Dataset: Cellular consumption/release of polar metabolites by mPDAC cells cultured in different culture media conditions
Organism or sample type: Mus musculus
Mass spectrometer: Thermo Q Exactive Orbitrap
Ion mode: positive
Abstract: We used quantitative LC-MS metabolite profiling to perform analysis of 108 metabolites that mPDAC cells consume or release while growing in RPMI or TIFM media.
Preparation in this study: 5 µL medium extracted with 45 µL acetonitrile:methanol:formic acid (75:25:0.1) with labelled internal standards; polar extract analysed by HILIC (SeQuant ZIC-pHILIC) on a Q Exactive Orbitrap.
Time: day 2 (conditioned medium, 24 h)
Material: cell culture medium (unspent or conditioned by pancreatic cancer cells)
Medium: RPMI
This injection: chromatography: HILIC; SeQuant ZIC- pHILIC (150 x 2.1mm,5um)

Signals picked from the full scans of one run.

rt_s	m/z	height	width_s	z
602	261.080	4.7e5	8	-
602	432.239	3.7e5	139	-
602	74.024	2.8e5	8	-
602	290.085	2.0e5	13	-
602	199.181	1.9e5	281	-
602	151.048	1.9e5	18	-
602	163.108	1.8e5	14	-
602	638.331	1.6e5	8	-
603	424.111	3.3e5	5	-
603	159.057	2.5e5	13	-
603	157.074	2.2e5	27	-
603	132.102	2.1e5	73	-
603	132.077	1.9e5	9	-
604	191.111	2.6e5	74	-
604	161.094	2.5e5	24	-
604	147.065	2.5e5	12	-
604	335.101	1.8e5	5	-
605	176.103	4.8e5	14	-
605	186.107	3.8e5	14	-
605	196.092	3.2e5	10	-
605	174.088	1.9e5	55	-
605	131.091	1.2e5	26	-
605	201.124	1.1e5	20	-
607	86.060	3.5e5	12	-
607	179.084	3.1e5	10	-
607	177.025	2.8e5	13	-
607	165.114	2.0e5	108	-
607	310.311	1.4e5	21	-
607	160.181	1.4e5	15	-
607	135.062	1.0e5	6	-
608	219.077	5.7e5	10	-
608	172.990	4.7e5	13	-
608	272.118	1.6e5	8	-
608	307.027	1.5e5	15	-
608	128.954	1.5e5	8	-
608	163.094	9.5e4	13	-
608	438.379	8.2e4	14	-
609	144.066	2.6e5	20	-
609	199.108	1.6e5	37	-
609	214.017	1.5e5	11	-
609	173.137	1.2e5	17	-
609	233.125	1.1e5	8	-
609	181.090	9.4e4	11	-
609	201.160	7.8e4	7	-
610	227.125	5.1e5	21	-
610	91.058	3.2e5	12	-
610	248.135	2.7e5	17	-
610	139.018	2.1e5	24	-
610	191.041	1.7e5	15	-
610	220.134	8.5e4	10	-
610	132.084	8.0e4	10	-
611	86.060	4.0e5	23	-
611	90.074	3.6e5	11	-
611	107.081	2.3e5	12	-
611	261.122	2.2e5	23	-
611	87.044	1.7e5	11	-
611	424.070	1.5e5	8	-
611	204.112	1.3e5	14	-
611	299.136	1.2e5	19	-
611	370.220	1.2e5	10	-
611	229.119	1.1e5	13	-
611	279.160	7.5e4	15	-
611	213.124	7.3e4	7	-
611	115.922	6.2e4	6	-
613	339.346	3.7e5	104	-
613	271.405	8.0e4	7	-
613	138.092	7.3e4	7	-
613	126.055	6.9e4	12	-
613	257.170	6.9e4	6	-
613	188.476	6.4e4	7	-
613	236.073	5.1e4	6	-
614	244.080	2.2e5	14	-
614	108.056	1.4e5	5	-
614	163.080	1.0e5	8	-
614	180.045	8.8e4	13	-
614	199.170	7.3e4	6	-
615	415.212	2.1e5	56	-
615	210.098	1.7e5	12	-
615	156.084	1.3e5	11	-
615	299.115	9.6e4	11	-
616	209.134	2.3e5	11	-
616	175.119	1.8e5	27	-
616	250.052	1.1e5	23	-
616	294.443	7.2e4	13	-
617	153.024	3.3e5	8	-
617	210.138	3.2e5	14	-
617	110.072	2.0e5	34	-
617	150.014	1.9e5	10	-
617	335.158	9.2e4	13	-
617	174.149	6.3e4	7	-
619	318.124	5.4e5	12	-
619	146.981	4.5e5	261	-
619	150.087	4.4e5	11	-
619	292.152	3.4e5	15	-
619	77.043	2.2e5	12	-
619	76.076	2.1e5	20	-
619	212.106	1.8e5	14	-
619	111.065	1.2e5	8	-
619	332.186	1.2e5	43	-
619	255.203	9.1e4	10	-
619	273.108	8.1e4	12	-
620	221.080	4.9e5	14	-
620	117.066	2.4e5	14	-
620	320.148	1.5e5	7	-
620	129.055	1.4e5	19	-
620	112.087	1.2e5	36	-
620	310.238	8.4e4	14	-
620	198.113	8.1e4	14	-
621	175.072	2.0e5	13	-
621	243.062	1.5e5	7	-
621	242.078	1.3e5	9	-
621	160.097	1.3e5	62	-
621	158.101	1.1e5	19	-
621	102.128	8.3e4	8	-
622	153.058	3.0e5	6	-
622	317.146	1.7e5	19	-
622	510.311	1.7e5	12	-
622	230.140	1.7e5	51	-
622	667.982	1.6e5	7	-
622	215.095	1.5e5	8	-
622	278.124	1.4e5	45	-
622	139.087	1.4e5	28	-
622	314.134	1.1e5	12	-
622	365.106	1.1e5	14	-
622	80.050	9.2e4	9	-
623	262.051	4.2e5	11	-
623	192.025	2.7e5	13	-
623	370.276	2.4e5	12	-
623	282.170	2.1e5	9	-
623	213.094	2.1e5	15	-
623	79.029	1.9e5	67	-
623	74.079	1.8e5	5	-
623	247.141	1.7e5	19	-
623	158.093	1.7e5	40	-
623	586.858	1.3e5	19	-
623	356.372	1.2e5	20	-
623	153.037	1.1e5	14	-
623	130.864	8.9e4	11	-
623	71.804	8.8e4	13	-
623	98.002	8.0e4	12	-
623	72.399	7.2e4	12	-
624	128.071	5.9e5	62	-
624	175.060	3.6e5	13	-
624	151.071	3.4e5	11	-
624	137.071	2.5e5	9	-
624	131.034	2.3e5	8	-
624	153.055	2.1e5	13	-
624	335.104	2.0e5	8	-
624	195.088	1.9e5	15	-
624	553.955	1.8e5	6	-
624	350.414	1.7e5	17	-
624	226.181	1.4e5	13	-
624	177.078	1.4e5	14	-
624	424.000	1.3e5	23	-
624	85.180	1.2e5	13	-
624	168.069	1.1e5	12	-
624	98.072	1.1e5	42	-
624	175.108	1.1e5	13	-
624	115.618	1.1e5	22	-
624	264.963	1.0e5	22	-
624	103.087	1.0e5	43	-
624	320.608	1.0e5	18	-
624	81.562	9.5e4	8	-
624	85.156	9.2e4	13	-
624	125.920	9.2e4	15	-
624	93.018	9.0e4	17	-
624	166.094	9.0e4	15	-
624	115.952	8.7e4	13	-
624	242.159	8.5e4	25	-
624	96.145	8.1e4	7	-
626	159.549	3.7e5	14	-
626	359.149	3.4e5	8	-
626	865.318	2.2e5	8	-
626	393.211	2.1e5	11	-
626	195.122	2.0e5	13	-
626	203.102	1.7e5	18	-
626	238.181	1.6e5	261	-
626	350.419	1.5e5	14	-
626	464.096	1.5e5	11	-
626	111.506	1.2e5	8	-
626	158.097	1.2e5	18	-
626	158.354	1.2e5	12	-
626	92.482	1.2e5	24	-
626	133.073	1.2e5	17	-
626	123.041	1.2e5	40	-
626	146.713	1.1e5	15	-
626	237.907	1.1e5	18	-
626	121.251	1.0e5	18	-
626	108.151	9.7e4	15	-
626	102.889	9.2e4	27	-
626	506.436	8.9e4	13	-
626	86.032	8.7e4	7	-
626	74.197	8.6e4	13	-
626	86.420	8.3e4	19	-
626	74.200	8.1e4	8	-
626	121.901	7.9e4	21	-
626	82.647	7.9e4	24	-
626	90.458	7.5e4	7	-
626	85.169	5.8e4	9	-
627	102.055	6.2e5	14	-
